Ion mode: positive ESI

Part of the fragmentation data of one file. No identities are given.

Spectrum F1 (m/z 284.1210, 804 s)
{"msms": {"84.0807": 386, "95.0387": 27, "100.0755": 708, "133.1653": 23, "144.1017": 1000, "171.1490": 289}}

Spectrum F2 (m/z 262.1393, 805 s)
{"msms": {"104.9924": 52, "131.0083": 55, "173.0186": 13, "219.0238": 24, "237.0345": 1000}}

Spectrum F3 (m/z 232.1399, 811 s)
{"msms": {"133.9301": 16, "140.0923": 98, "151.9410": 25, "169.1036": 1000, "198.1020": 41, "216.1123": 769}}

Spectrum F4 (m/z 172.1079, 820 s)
{"msms": {"91.0540": 11, "95.0490": 363, "107.0490": 15, "119.0490": 141, "122.0597": 12, "123.0439": 1000, "136.0754": 33, "140.9906": 11, "147.0438": 92, "164.0164": 12, "164.0452": 29, "164.0570": 72, "164.0703": 60, "164.1070": 52, "164.1176": 32, "164.1279": 110, "164.1432": 39}}

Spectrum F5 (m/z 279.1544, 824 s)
{"msms": {"174.1180": 14, "186.1995": 15, "190.2276": 14, "213.1138": 14, "230.0674": 23, "253.0425": 1000}}

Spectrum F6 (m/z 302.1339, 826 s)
{"msms": {"89.0596": 133, "137.0457": 40, "151.0613": 1000, "283.1072": 63, "283.2821": 39}}

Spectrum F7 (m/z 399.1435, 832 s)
{"msms": {"136.9402": 56, "149.9929": 75, "165.9668": 1000}}

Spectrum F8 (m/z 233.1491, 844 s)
{"msms": {"102.0550": 18, "112.0756": 24, "126.0854": 36, "127.0890": 24, "139.0891": 17, "141.1046": 43, "142.1079": 20, "154.1079": 147, "155.0837": 786, "155.1112": 43, "156.0871": 360, "170.1156": 103, "170.1221": 17, "181.0903": 59, "199.1008": 1000, "200.1043": 137}}

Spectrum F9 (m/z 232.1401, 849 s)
{"msms": {"75.0755": 155, "89.0912": 59, "97.0777": 76, "153.1225": 1000, "171.1459": 210, "216.1234": 28, "216.1393": 108, "228.9540": 13}}

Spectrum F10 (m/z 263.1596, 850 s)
{"msms": {"104.9922": 1000, "110.9230": 93, "116.9922": 144, "118.9714": 625, "120.9869": 98, "141.1742": 77, "148.9819": 359, "154.0922": 72, "159.0027": 644, "165.2124": 76, "178.9923": 478, "221.0026": 195, "239.0136": 591, "243.2297": 84}}

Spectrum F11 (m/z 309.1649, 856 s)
{"msms": {"85.0283": 1000, "86.0316": 344, "97.1011": 40, "98.1044": 31, "123.0526": 21, "125.0959": 14, "126.0992": 15, "144.1019": 14, "145.1049": 17, "151.0476": 10, "152.0314": 16, "227.1277": 24, "228.1307": 84, "270.0732": 19, "287.0996": 41, "287.2039": 137}}

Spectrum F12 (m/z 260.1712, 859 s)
{"msms": {"107.8902": 18, "111.9881": 17, "193.0350": 152, "236.0406": 1000, "236.1263": 21, "244.2396": 19}}

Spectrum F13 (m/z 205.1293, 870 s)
{"msms": {"94.9296": 174, "151.9510": 376, "195.9773": 1000, "196.1232": 20, "196.1441": 15}}

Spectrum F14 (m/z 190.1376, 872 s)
{"msms": {"176.0609": 19, "180.9040": 1000, "181.0971": 42, "181.1701": 26}}

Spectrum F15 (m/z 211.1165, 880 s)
{"msms": {"126.1000": 13, "127.0888": 179, "153.0957": 21, "154.1034": 21, "155.1112": 201, "156.0871": 1000, "171.1061": 13, "182.0938": 85, "200.1043": 212, "200.1282": 10}}

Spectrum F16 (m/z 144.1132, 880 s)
{"msms": {"75.0756": 1000, "122.0844": 503, "122.0975": 75, "140.1078": 15}}

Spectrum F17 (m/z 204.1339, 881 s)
{"msms": {"147.0528": 156, "174.0638": 15, "192.0742": 1000, "192.1018": 85}}

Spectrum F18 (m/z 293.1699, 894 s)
{"msms": {"76.9122": 10, "104.9923": 1000, "105.9956": 484, "106.9965": 461, "107.9667": 19, "107.9998": 193, "186.9954": 64, "187.9989": 72, "188.9996": 80, "190.0029": 153}}

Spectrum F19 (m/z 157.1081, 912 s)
{"msms": {"84.0808": 251, "85.0841": 1000, "106.9045": 48, "130.0862": 20, "131.0896": 400, "148.1160": 45}}

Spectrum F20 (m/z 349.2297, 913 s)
{"msms": {"92.0818": 29, "98.9941": 26, "126.1248": 21, "130.9968": 22, "146.0596": 55, "188.0704": 1000, "206.9424": 27, "211.9275": 23, "245.9243": 23, "247.1434": 58, "256.2767": 22, "305.1556": 52}}

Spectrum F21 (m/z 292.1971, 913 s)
{"msms": {"115.1227": 18, "138.0524": 87, "173.0770": 16, "175.1288": 11, "182.0422": 37, "184.0453": 12, "191.0875": 16, "201.1082": 76, "202.0562": 15, "213.0842": 12, "217.0667": 11, "219.1185": 31, "227.0874": 50, "229.0665": 101, "245.0978": 134, "268.1138": 15, "271.0765": 312, "271.0893": 1000, "289.0874": 231}}

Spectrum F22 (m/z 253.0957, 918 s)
{"msms": {"112.0731": 195, "144.9928": 837, "163.0033": 16, "186.0194": 16, "187.1140": 41, "234.0766": 1000, "234.1219": 12}}

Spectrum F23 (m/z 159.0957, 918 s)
{"msms": {"94.0400": 11, "110.0349": 27, "151.0616": 1000, "151.0865": 16, "151.1233": 14, "151.1310": 10}}

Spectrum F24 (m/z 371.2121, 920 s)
{"msms": {"174.0139": 1000, "174.0502": 83, "192.0245": 12, "215.0404": 26, "325.0374": 25}}

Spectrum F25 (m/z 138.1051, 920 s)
{"msms": {"111.9046": 13, "115.0866": 141, "116.0706": 1000, "133.0970": 24}}

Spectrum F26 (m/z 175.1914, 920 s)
{"msms": {"98.0348": 20, "126.0298": 119, "141.0407": 223, "152.0090": 76, "169.0356": 1000, "170.0195": 74}}

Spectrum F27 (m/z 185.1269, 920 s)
{"msms": {"112.0870": 11, "113.0903": 39, "116.0707": 149, "117.0740": 374, "130.0977": 32, "131.0947": 23, "131.1009": 146, "158.0925": 10, "158.1119": 34, "159.0895": 34, "159.0957": 197, "176.1160": 179, "176.1225": 1000}}

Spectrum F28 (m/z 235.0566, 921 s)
{"msms": {"85.0283": 1000, "144.1017": 32, "159.0650": 132, "218.1383": 185}}

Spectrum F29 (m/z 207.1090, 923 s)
{"msms": {"136.0735": 13, "152.0683": 764, "179.0792": 22, "180.0632": 37, "197.0899": 1000, "197.1284": 13}}

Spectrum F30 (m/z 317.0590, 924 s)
{"msms": {"132.0530": 24, "135.9246": 15, "154.0473": 1000, "178.0586": 29, "273.1225": 162, "275.2492": 14, "289.2824": 14, "291.1060": 451, "291.1328": 276}}

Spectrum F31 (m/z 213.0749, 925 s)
{"msms": {"104.9924": 25, "120.9663": 1000, "202.9337": 79}}

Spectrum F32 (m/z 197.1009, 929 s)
{"msms": {"98.0600": 28, "100.0757": 60, "125.1074": 321, "126.0914": 1000, "141.1387": 50, "143.1179": 201, "167.0531": 33, "167.1180": 17, "170.0799": 16, "185.0639": 15, "185.1036": 55, "185.1285": 386, "185.1649": 17}}

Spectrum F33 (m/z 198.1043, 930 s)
{"msms": {"104.9922": 1000}}

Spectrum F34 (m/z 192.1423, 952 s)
{"msms": {"86.0965": 214, "124.9999": 111, "184.0735": 1000, "184.1332": 16}}

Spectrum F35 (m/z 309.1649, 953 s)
{"msms": {"85.0283": 512, "89.9398": 124, "90.9477": 98, "98.0837": 66, "101.9637": 109, "111.9717": 73, "114.9715": 90, "116.9506": 140, "116.9869": 290, "117.9582": 67, "125.9609": 67, "127.0388": 87, "128.0705": 74, "130.9664": 138, "131.9617": 100, "143.9980": 563, "157.9774": 67, "162.0085": 263, "162.9926": 270, "171.9928": 1000, "172.0293": 67, "174.0088": 82, "174.9563": 237, "176.9718": 149, "203.9827": 268, "215.1023": 242, "243.0977": 105, "269.2122": 73}}

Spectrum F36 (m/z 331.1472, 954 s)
{"msms": {"86.0600": 18, "88.0394": 35, "89.0427": 21, "114.0550": 26, "115.0585": 24, "132.0657": 280, "133.0689": 304, "134.0696": 158, "135.0732": 155, "160.0606": 710, "161.0639": 1000, "162.0648": 694, "163.0681": 858, "248.0966": 26, "249.0976": 13, "250.1002": 68, "296.1055": 241}}

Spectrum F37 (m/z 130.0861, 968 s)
{"msms": {"83.0604": 1000}}

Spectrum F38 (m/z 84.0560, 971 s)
{"msms": {"84.0443": 1000, "84.0636": 137, "84.0807": 345}}

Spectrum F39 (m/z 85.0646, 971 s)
{"msms": {"84.0444": 71, "84.0556": 12, "84.0808": 1000}}

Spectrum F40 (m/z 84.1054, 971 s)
{"msms": {"82.0652": 1000}}

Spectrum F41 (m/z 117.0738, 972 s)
{"msms": {"97.0182": 133, "97.0311": 18, "115.0418": 1000}}

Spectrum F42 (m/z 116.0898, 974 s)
{"msms": {"114.8931": 1000, "115.0695": 129}}

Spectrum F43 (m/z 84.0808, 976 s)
{"msms": {"82.0652": 7, "84.0808": 1000}}

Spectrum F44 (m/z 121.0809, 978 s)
{"msms": {"118.0862": 1000}}

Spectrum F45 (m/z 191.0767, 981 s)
{"msms": {"89.9247": 13, "109.8540": 12, "113.0783": 12, "123.0915": 19, "136.0756": 16, "139.0866": 17, "139.1229": 157, "141.0339": 1000, "154.0725": 27, "165.1391": 16, "182.1650": 125}}

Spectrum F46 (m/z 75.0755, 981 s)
{"msms": {"75.2812": 1000, "75.3225": 678, "75.3637": 792}}

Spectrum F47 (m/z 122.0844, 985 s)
{"msms": {"82.3569": 23, "83.4065": 24, "84.7761": 22, "92.4210": 23, "94.5356": 24, "97.2089": 56, "99.1032": 23, "112.2361": 22, "113.0657": 20, "120.0033": 1000}}

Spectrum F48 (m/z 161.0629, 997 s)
{"msms": {"98.0963": 1000, "138.1275": 26, "155.1257": 12, "155.1540": 150}}

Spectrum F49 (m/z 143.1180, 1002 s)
{"msms": {"90.5311": 435, "97.1645": 1000, "109.4637": 467, "119.1711": 445}}

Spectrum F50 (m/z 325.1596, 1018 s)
{"msms": {"153.0386": 59, "169.0062": 54, "177.0698": 51, "179.8741": 49, "194.9634": 121, "203.9854": 50, "212.9742": 1000, "222.1503": 50, "242.9446": 60, "259.8993": 55, "313.6735": 45}}

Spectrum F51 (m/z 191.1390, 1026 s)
{"msms": {"91.0541": 15, "92.0574": 42, "96.0523": 14, "119.0490": 37, "120.0523": 203, "122.0679": 11, "123.0439": 112, "124.0472": 322, "136.0756": 137, "137.0788": 1000, "148.0471": 213, "165.0544": 14, "166.0577": 417, "183.0844": 27}}
